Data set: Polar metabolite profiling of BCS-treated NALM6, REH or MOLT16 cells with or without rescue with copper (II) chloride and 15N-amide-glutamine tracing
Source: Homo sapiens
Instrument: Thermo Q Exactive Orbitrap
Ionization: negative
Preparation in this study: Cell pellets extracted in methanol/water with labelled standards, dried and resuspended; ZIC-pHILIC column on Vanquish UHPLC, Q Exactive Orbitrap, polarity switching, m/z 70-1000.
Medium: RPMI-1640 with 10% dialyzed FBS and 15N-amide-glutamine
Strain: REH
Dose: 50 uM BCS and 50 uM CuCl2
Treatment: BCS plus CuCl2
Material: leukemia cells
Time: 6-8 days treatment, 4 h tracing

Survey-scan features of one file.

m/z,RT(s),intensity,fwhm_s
395.941,357,1.9e6,6
428.933,357,1.4e6,7
587.996,357,9.3e5,5
595.983,357,8.0e5,4
593.983,357,6.7e5,6
261.226,357,3.8e5,9
257.943,357,6.9e5,6
263.972,357,5.8e5,6
259.873,357,4.5e5,9
106.997,358,2.3e6,4
258.004,358,1.7e6,12
257.956,358,1.2e6,13
277.009,358,3.3e5,7
153.990,360,9.9e5,6
395.008,361,2.3e6,13
379.979,361,1.1e6,8
286.920,361,7.5e5,28
278.984,361,2.4e6,6
245.972,361,2.1e6,3
87.996,361,1.8e6,4
395.167,361,1.7e6,6
410.960,361,1.4e6,6
189.980,361,1.2e6,12
167.989,361,9.9e5,7
176.985,361,8.5e5,7
154.983,361,6.8e5,6
230.996,361,6.1e5,4
436.045,361,5.7e5,3
625.950,362,2.2e6,4
641.945,362,1.6e6,6
277.944,362,1.5e6,4
416.948,362,1.2e6,4
257.960,363,2.2e6,6
259.971,363,2.1e6,6
123.988,363,1.7e6,9
124.988,363,1.6e6,7
78.906,363,1.5e6,4
184.024,363,1.5e6,17
154.996,363,1.4e6,7
175.983,363,1.2e6,9
